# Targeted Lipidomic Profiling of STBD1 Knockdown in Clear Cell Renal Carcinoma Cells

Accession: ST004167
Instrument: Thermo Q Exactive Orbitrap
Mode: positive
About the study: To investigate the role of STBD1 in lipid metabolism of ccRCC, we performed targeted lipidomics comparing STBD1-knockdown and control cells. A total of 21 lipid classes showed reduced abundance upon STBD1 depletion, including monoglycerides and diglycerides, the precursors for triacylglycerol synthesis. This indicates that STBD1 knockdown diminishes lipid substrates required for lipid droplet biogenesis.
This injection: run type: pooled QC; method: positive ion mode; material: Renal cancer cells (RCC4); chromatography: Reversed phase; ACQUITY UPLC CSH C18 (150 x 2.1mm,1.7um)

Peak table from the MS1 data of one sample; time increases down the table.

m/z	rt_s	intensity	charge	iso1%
798.5904	529	8.8e4	-	-
776.0975	530	6.2e5	-	-
1511.1726	532	4.8e5	1	84
1560.1786	532	3.1e5	-	-
1521.1582	532	3.1e5	-	-
1545.1913	532	2.3e5	-	-
1519.1464	532	2.1e5	-	-
1492.1214	532	2.1e5	-	-
1523.1168	533	6.6e5	1	106
771.5114	533	6.0e5	-	-
886.6321	533	4.3e5	-	-
1485.1595	533	4.1e5	-	-
341.3048	533	4.0e5	-	-
811.6664	533	2.8e5	-	-
251.2003	533	2.4e5	-	-
1568.1646	533	1.7e5	-	-
632.6684	535	7.4e5	-	-
770.5108	535	7.2e5	-	-
569.5043	535	6.8e5	-	-
618.6522	535	6.5e5	-	-
575.5855	535	5.3e5	1	47
1305.1304	535	3.9e5	-	-
848.6157	535	3.6e5	-	-
1563.2053	535	3.2e5	-	-
1083.0642	536	8.6e5	-	-
861.6213	536	5.1e5	-	-
780.5881	536	2.5e5	-	-
1477.1776	538	8.8e5	1	82
506.4934	538	6.6e5	-	-
601.5195	538	1.5e5	-	-
796.5821	539	8.0e5	1	58
796.5262	539	3.3e5	-	-
1496.1467	539	1.9e5	-	-
932.6217	539	1.9e5	-	-
591.5350	539	1.7e5	-	-
818.5673	539	1.5e5	-	-
844.5864	540	5.7e5	-	-
655.5666	540	4.9e5	1	57
889.5799	540	3.9e5	-	-
764.5211	540	2.6e5	-	-
772.0740	540	1.6e5	-	-
804.5535	540	1.4e5	-	-
915.5955	540	1.4e5	-	-
822.6004	542	6.7e5	1	42
906.6064	542	5.6e5	1	37
736.5272	542	3.9e5	1	45
911.5643	542	2.9e5	1	66
738.5407	542	2.6e5	1	38
536.5040	542	1.7e5	-	-
833.5532	542	1.5e5	-	-
781.6460	542	1.4e5	-	-
785.0814	542	1.4e5	-	-
576.4959	542	1.3e5	-	-
900.5692	542	1.1e5	-	-
1539.1120	542	8.0e4	-	-
862.5530	544	1.9e5	1	77
1541.1230	544	1.3e5	1	81
286.2373	544	1.1e5	-	-
279.1588	544	4.2e4	-	-
600.4684	544	3.9e4	-	-
788.5191	545	5.2e5	1	51
810.5040	545	2.2e5	1	58
625.5197	545	1.6e5	1	46
1564.1154	545	1.2e5	-	-
1520.1473	545	1.1e5	-	-
391.2838	545	7.9e4	-	-
852.5257	545	6.4e4	-	-
579.5350	547	5.1e5	1	51
681.5820	547	2.2e5	-	-
696.5772	547	1.7e5	-	-
810.5393	547	1.7e5	1	56
617.5514	547	1.6e5	-	-
648.4961	547	1.3e5	-	-
760.6267	547	6.1e4	-	-
791.2772	547	5.7e4	-	-
534.5244	547	4.5e4	-	-
715.5921	548	1.3e5	-	-
339.3450	548	9.8e4	-	-
725.5594	548	7.9e4	-	-
859.5627	548	5.7e4	-	-
241.2158	548	5.3e4	-	-
209.1534	548	4.1e4	-	-
394.3528	548	3.8e4	-	-
570.5470	550	3.1e5	1	28
764.5561	550	3.0e5	1	62
777.5613	550	2.4e5	-	-
710.5604	550	2.3e5	-	-
808.5437	550	7.6e4	-	-
799.5457	550	5.8e4	-	-
805.5918	550	5.5e4	-	-
302.3052	550	5.1e4	-	-
719.6058	551	4.2e5	1	40
909.5444	551	3.0e5	1	55
453.2287	551	1.8e5	-	-
741.5895	551	1.2e5	-	-
844.6442	551	7.6e4	-	-
285.2422	551	4.1e4	-	-
704.5227	553	5.4e5	1	30
1590.1059	553	1.9e5	-	-
482.4051	553	1.3e5	1	32
290.2686	553	9.1e4	-	-
836.4801	553	7.4e4	-	-
243.1225	553	4.8e4	-	-
252.2035	553	4.2e4	-	-
527.4346	553	4.2e4	-	-
893.6054	553	3.6e4	-	-
768.4958	554	4.7e5	1	39
1448.0492	554	3.3e5	1	90
583.5088	554	3.2e5	1	42
703.5736	554	2.7e5	-	-
842.6040	554	2.4e5	1	38
502.2929	554	2.2e5	-	-
484.2824	554	2.1e5	-	-
1478.1395	554	2.0e5	-	-
762.4818	554	1.8e5	-	-
767.6284	554	1.8e5	-	-
825.6481	554	1.5e5	1	76
1612.0847	554	1.4e5	-	-
696.4937	554	1.2e5	-	-
364.2606	554	1.1e5	-	-
361.2734	554	1.1e5	-	-
1470.0281	554	9.7e4	1	143
554.5871	554	9.1e4	-	-
282.2787	554	8.8e4	-	-
314.2685	554	8.4e4	-	-
300.1443	554	7.8e4	-	-
1443.0981	554	7.3e4	-	-
424.3630	554	6.8e4	-	-
277.2159	554	6.1e4	-	-
731.5752	554	6.0e4	-	-
267.1950	554	5.9e4	-	-
311.2214	554	5.6e4	-	-
318.2999	554	5.6e4	-	-
313.2369	554	4.4e4	-	-
228.1046	554	4.1e4	-	-
643.5656	556	2.6e5	1	43
1474.0639	556	2.3e5	1	100
538.5921	556	1.8e5	-	-
840.5804	556	1.5e5	-	-
790.5357	556	1.2e5	-	-
439.2130	556	1.1e5	-	-
920.6218	556	8.2e4	-	-
255.2314	556	5.4e4	-	-
627.5333	556	5.3e4	-	-
250.9872	556	4.0e4	-	-
912.6386	558	8.9e5	1	60
890.6558	558	4.3e5	1	41
820.5824	558	3.7e5	1	60
609.5246	558	1.5e5	1	41
763.5450	558	1.2e5	-	-
851.6637	558	1.2e5	-	-
872.5563	558	9.4e4	-	-
293.2105	558	5.7e4	-	-
555.5909	558	5.6e4	-	-
283.1746	558	5.1e4	-	-
1604.0954	558	5.1e4	-	-
522.5975	559	5.1e5	1	43
794.5088	559	3.7e5	1	46
789.8029	559	1.3e5	1	65
752.5201	559	1.0e5	-	-
253.2157	559	6.8e4	-	-
556.4419	559	6.3e4	-	-
510.2978	559	5.9e4	-	-
285.2056	559	4.4e4	-	-
592.5664	561	1.7e5	-	-
874.5733	561	1.3e5	-	-
926.5841	561	1.1e5	-	-
938.6621	561	8.1e4	-	-
1480.0703	561	7.8e4	-	-
801.6105	561	6.5e4	-	-
824.5383	562	7.5e5	1	46
908.6229	562	2.8e5	-	-
806.6057	562	2.6e5	-	-
914.5818	562	1.1e5	-	-
416.2147	562	6.6e4	-	-
526.5192	562	6.1e4	-	-
226.1797	562	4.9e4	-	-
1469.1366	564	3.2e5	-	-
891.5967	564	2.8e5	1	63
1490.1134	564	2.6e5	-	-
841.5286	564	2.3e5	-	-
850.5549	565	8.1e5	1	50
1516.1290	565	7.0e5	1	111
704.5582	565	6.2e5	1	46
884.6144	565	4.3e5	-	-
772.6109	565	3.0e5	-	-
676.5277	565	2.4e5	-	-
798.5401	567	8.2e5	-	-
783.0692	567	7.0e5	-	-
730.5738	567	7.0e5	1	49
812.5424	567	5.3e5	-	-
1504.1677	567	3.8e5	1	89
1486.1199	567	3.4e5	-	-
1512.1352	568	6.2e5	-	-
1162.3565	568	5.9e5	2	201
1542.6488	568	4.1e5	-	-
1460.1053	568	3.5e5	-	-
579.5351	568	2.8e5	-	-
816.5767	570	5.5e5	-	-
1175.8666	571	5.1e5	-	-
